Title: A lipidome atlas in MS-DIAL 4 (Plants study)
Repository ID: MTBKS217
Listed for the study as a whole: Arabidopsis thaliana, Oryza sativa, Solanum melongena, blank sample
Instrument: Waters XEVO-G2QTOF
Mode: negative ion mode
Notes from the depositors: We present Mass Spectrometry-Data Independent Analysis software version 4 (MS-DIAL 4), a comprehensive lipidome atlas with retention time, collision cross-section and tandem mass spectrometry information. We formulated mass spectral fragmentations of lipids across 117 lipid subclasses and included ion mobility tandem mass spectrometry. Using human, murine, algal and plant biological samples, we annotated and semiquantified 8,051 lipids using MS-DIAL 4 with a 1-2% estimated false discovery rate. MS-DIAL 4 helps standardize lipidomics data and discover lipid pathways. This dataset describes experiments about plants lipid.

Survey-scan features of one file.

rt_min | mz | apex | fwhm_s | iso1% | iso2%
8.89 | 106.041 | 4.4e2 | 2 | - | -
8.89 | 110.036 | 3.8e2 | 3 | - | -
8.90 | 197.807 | 2.7e2 | 2 | - | -
8.92 | 696.474 | 4.3e2 | 9 | - | -
8.92 | 134.036 | 3.4e2 | 2 | - | -
8.92 | 102.931 | 2.8e2 | 2 | - | -
8.93 | 938.543 | 4.8e2 | 2 | - | -
8.93 | 150.068 | 3.9e2 | 1 | - | -
8.93 | 257.821 | 3.3e2 | 3 | - | -
8.94 | 769.444 | 3.4e2 | 2 | - | -
8.94 | 187.941 | 4.0e2 | 2 | - | -
8.94 | 156.981 | 3.2e2 | 1 | - | -
8.94 | 734.462 | 2.5e2 | 2 | - | -
8.95 | 697.493 | 4.6e2 | 4 | - | -
8.95 | 219.844 | 3.1e2 | 3 | - | -
8.95 | 939.533 | 2.7e2 | 2 | - | -
8.95 | 699.503 | 2.6e2 | 3 | - | -
8.95 | 670.456 | 3.8e2 | 4 | - | -
8.95 | 221.838 | 3.5e2 | 2 | - | -
8.95 | 146.966 | 3.0e2 | 5 | - | -
8.96 | 124.053 | 3.6e2 | 4 | - | -
8.96 | 156.895 | 2.8e2 | 2 | - | -
8.97 | 197.809 | 3.7e2 | 2 | - | -
8.97 | 195.810 | 3.5e2 | 3 | - | -
8.97 | 245.949 | 2.8e2 | 2 | - | -
8.98 | 136.050 | 5.0e2 | 7 | - | -
8.98 | 148.050 | 3.6e2 | 3 | - | -
8.98 | 669.450 | 4.2e2 | 1 | - | -
8.98 | 255.819 | 3.3e2 | 4 | - | -
8.99 | 144.923 | 3.5e2 | 6 | - | -
8.99 | 672.482 | 3.4e2 | 1 | - | -
8.99 | 110.037 | 3.0e2 | 3 | - | -
8.99 | 130.994 | 2.8e2 | 2 | - | -
8.99 | 112.985 | 2.7e2 | 2 | - | -
9.00 | 699.491 | 2.7e2 | 3 | 44 | -
9.01 | 257.820 | 4.2e2 | 3 | - | -
9.01 | 938.536 | 6.4e2 | 1 | - | -
9.01 | 187.943 | 4.3e2 | 1 | - | -
9.01 | 219.848 | 4.0e2 | 2 | - | -
9.01 | 697.482 | 3.1e2 | 7 | - | -
9.01 | 694.465 | 2.6e2 | 2 | - | -
9.01 | 142.886 | 2.7e2 | 2 | - | -
9.02 | 134.040 | 2.4e2 | 2 | - | -
9.03 | 673.491 | 3.5e2 | 2 | - | -
9.03 | 255.821 | 2.8e2 | 2 | - | -
9.03 | 231.932 | 3.3e2 | 6 | - | -
9.04 | 952.523 | 7.2e2 | 2 | - | -
9.04 | 937.540 | 6.7e2 | 2 | 79 | -
9.04 | 693.453 | 5.6e2 | 1 | - | -
9.04 | 257.816 | 4.7e2 | 2 | - | -
9.04 | 160.891 | 2.9e2 | 3 | - | -
9.04 | 245.945 | 2.8e2 | 2 | - | -
9.04 | 137.010 | 3.7e2 | 2 | - | -
9.05 | 106.042 | 2.8e2 | 3 | - | -
9.05 | 148.051 | 3.5e2 | 3 | - | -
9.06 | 101.934 | 5.1e2 | 4 | - | -
9.06 | 156.892 | 3.7e2 | 3 | - | -
9.06 | 672.466 | 3.1e2 | 5 | - | -
9.06 | 245.951 | 2.5e2 | 1 | - | -
9.07 | 939.544 | 4.3e2 | 1 | - | -
9.07 | 696.462 | 3.2e2 | 2 | - | -
9.07 | 137.033 | 3.1e2 | 2 | - | -
9.07 | 123.057 | 6.2e2 | 2 | - | -
9.07 | 106.041 | 4.0e2 | 3 | - | -
9.07 | 673.473 | 3.0e2 | 3 | - | -
9.07 | 322.714 | 3.0e2 | 4 | - | -
9.07 | 937.531 | 5.9e2 | 3 | - | -
9.07 | 136.054 | 5.0e2 | 4 | - | -
9.07 | 127.050 | 3.1e2 | 3 | - | -
9.08 | 124.052 | 5.1e2 | 7 | - | -
9.08 | 130.991 | 2.5e2 | 3 | - | -
9.08 | 102.933 | 3.9e2 | 2 | - | -
9.09 | 693.453 | 4.8e2 | 4 | - | -
9.09 | 670.464 | 4.2e2 | 1 | - | -
9.09 | 159.894 | 2.6e2 | 3 | - | -
9.09 | 231.935 | 4.0e2 | 1 | - | -
9.09 | 219.843 | 3.2e2 | 2 | - | -
9.10 | 953.510 | 3.3e2 | 2 | 60 | -
9.10 | 106.039 | 3.2e2 | 1 | - | -
9.10 | 939.535 | 3.2e2 | 4 | - | -
9.11 | 144.922 | 3.7e2 | 4 | - | -
9.11 | 134.034 | 2.8e2 | 3 | - | -
9.12 | 696.475 | 4.6e2 | 3 | - | -
9.12 | 144.883 | 3.9e2 | 3 | - | -
9.12 | 697.489 | 3.7e2 | 3 | - | -
9.12 | 150.065 | 2.9e2 | 5 | - | -
9.12 | 195.814 | 2.7e2 | 2 | - | -
9.12 | 937.532 | 7.4e2 | 2 | - | -
9.12 | 110.040 | 4.9e2 | 2 | - | -
9.12 | 952.513 | 4.1e2 | 3 | - | -
9.12 | 219.847 | 2.7e2 | 2 | - | -
9.13 | 187.938 | 4.3e2 | 2 | - | -
9.13 | 951.526 | 3.1e2 | 5 | - | -
9.13 | 951.510 | 3.8e2 | 2 | - | -
9.13 | 127.048 | 2.6e2 | 2 | - | -
9.14 | 694.459 | 2.5e2 | 2 | - | -
9.14 | 938.538 | 7.5e2 | 8 | - | -
9.14 | 221.842 | 2.7e2 | 3 | - | -
9.15 | 697.481 | 4.5e2 | 4 | - | -
9.15 | 699.505 | 3.3e2 | 4 | - | -
9.15 | 190.886 | 2.7e2 | 2 | - | -
9.15 | 146.965 | 4.4e2 | 1 | - | -
9.15 | 136.050 | 3.4e2 | 8 | - | -
9.16 | 130.042 | 4.4e2 | 2 | - | -
9.16 | 107.025 | 3.0e2 | 2 | - | -
9.16 | 187.940 | 4.5e2 | 2 | - | -
9.16 | 134.036 | 3.9e2 | 2 | - | -
9.16 | 940.543 | 2.8e2 | 2 | - | -
9.16 | 322.720 | 2.6e2 | 3 | - | -
9.17 | 693.446 | 5.3e2 | 3 | - | -
9.17 | 485.291 | 2.6e2 | 1 | - | -
9.17 | 954.536 | 2.8e2 | 3 | - | -
9.18 | 257.817 | 3.9e2 | 3 | - | -
9.18 | 756.456 | 2.5e2 | 2 | - | -
9.18 | 101.937 | 3.3e2 | 2 | - | -
9.18 | 150.068 | 3.2e2 | 3 | - | -
9.18 | 320.715 | 3.0e2 | 4 | - | -
9.18 | 255.820 | 3.1e2 | 3 | - | -
9.18 | 377.275 | 2.4e2 | 2 | - | -
9.20 | 951.507 | 3.7e2 | 1 | - | -
9.20 | 187.944 | 3.3e2 | 3 | - | -
9.20 | 243.954 | 2.4e2 | 2 | - | -
9.20 | 150.061 | 4.9e2 | 2 | - | -
9.20 | 219.844 | 2.6e2 | 3 | - | -
9.21 | 110.035 | 3.3e2 | 3 | - | -
9.21 | 669.442 | 8.0e2 | 1 | - | -
9.21 | 130.991 | 5.4e2 | 1 | - | -
9.22 | 142.883 | 4.4e2 | 8 | - | -
9.22 | 197.809 | 4.2e2 | 3 | - | -
9.22 | 257.820 | 2.8e2 | 1 | - | -
9.22 | 231.932 | 3.6e2 | 4 | - | -
9.22 | 127.054 | 3.0e2 | 2 | - | -
9.22 | 159.891 | 2.6e2 | 2 | - | -
9.23 | 672.468 | 4.9e2 | 3 | - | -
9.23 | 136.053 | 4.5e2 | 3 | - | -
9.23 | 693.454 | 5.7e2 | 3 | - | -
9.23 | 673.486 | 3.1e2 | 6 | - | -
9.23 | 144.924 | 3.5e2 | 5 | - | -
9.23 | 142.884 | 3.2e2 | 3 | - | -
9.23 | 137.033 | 2.4e2 | 5 | - | -
9.24 | 150.071 | 4.2e2 | 2 | - | -
9.24 | 162.894 | 3.1e2 | 3 | - | -
9.25 | 123.055 | 5.6e2 | 2 | - | -
9.25 | 156.982 | 2.4e2 | 5 | - | -
9.26 | 672.480 | 5.0e2 | 2 | - | -
9.26 | 938.529 | 4.9e2 | 2 | - | -
9.26 | 134.035 | 3.6e2 | 2 | - | -
9.26 | 243.947 | 2.5e2 | 2 | - | -
9.26 | 148.051 | 4.2e2 | 6 | - | -
9.26 | 257.821 | 2.7e2 | 2 | - | -
9.27 | 320.717 | 3.3e2 | 2 | - | -
9.27 | 127.050 | 2.6e2 | 3 | - | -
9.28 | 136.050 | 3.3e2 | 5 | - | -
9.28 | 144.882 | 4.5e2 | 11 | - | -
9.28 | 697.475 | 4.4e2 | 4 | - | -
9.28 | 125.035 | 2.8e2 | 3 | - | -
9.28 | 160.891 | 3.0e2 | 2 | - | -
9.28 | 110.046 | 3.0e2 | 4 | - | -
9.29 | 937.545 | 5.1e2 | 3 | - | -
9.29 | 672.469 | 5.0e2 | 1 | - | -
9.29 | 231.932 | 4.0e2 | 2 | - | -
9.29 | 696.470 | 3.1e2 | 5 | - | -
9.30 | 249.982 | 2.8e2 | 2 | - | -
9.31 | 951.495 | 2.7e2 | 4 | - | -
9.31 | 939.529 | 3.6e2 | 2 | - | -
9.31 | 106.040 | 4.1e2 | 2 | - | -
9.31 | 127.052 | 4.1e2 | 3 | - | -
9.33 | 150.068 | 5.8e2 | 2 | - | -
9.33 | 123.053 | 4.3e2 | 3 | - | -
9.34 | 112.999 | 3.5e2 | 2 | - | -
9.34 | 187.942 | 3.2e2 | 5 | - | -
9.35 | 573.526 | 4.7e2 | 2 | - | -
9.35 | 127.049 | 4.3e2 | 3 | - | -
9.35 | 159.975 | 4.1e2 | 3 | - | -
9.35 | 672.468 | 5.6e2 | 3 | - | -
9.35 | 159.980 | 5.0e2 | 2 | - | -
9.35 | 219.845 | 3.5e2 | 3 | - | -
9.35 | 670.447 | 2.8e2 | 2 | - | -
9.35 | 121.040 | 2.6e2 | 1 | - | -
9.35 | 160.892 | 2.5e2 | 3 | - | -
9.36 | 125.034 | 2.5e2 | 2 | - | -
9.36 | 130.043 | 2.4e2 | 4 | - | -
9.36 | 243.954 | 2.4e2 | 2 | - | -
9.36 | 254.866 | 3.1e2 | 1 | - | -
9.37 | 974.814 | 3.7e2 | 4 | - | -
9.37 | 428.628 | 2.8e2 | 2 | - | -
9.37 | 669.449 | 6.5e2 | 4 | - | -
9.37 | 255.821 | 4.0e2 | 1 | - | -
9.37 | 257.822 | 3.1e2 | 3 | - | -
9.37 | 224.901 | 2.7e2 | 3 | - | -
9.39 | 322.715 | 2.8e2 | 2 | - | -
9.39 | 142.887 | 2.5e2 | 1 | - | -
9.39 | 159.976 | 6.4e2 | 1 | - | -
9.39 | 221.844 | 3.8e2 | 2 | - | -
9.39 | 195.814 | 2.7e2 | 3 | - | -
9.40 | 144.883 | 3.9e2 | 3 | - | -
9.40 | 161.888 | 3.1e2 | 4 | - | -
9.40 | 693.458 | 4.4e2 | 5 | - | -
9.40 | 107.024 | 4.0e2 | 1 | - | -
9.40 | 257.817 | 2.6e2 | 4 | - | -
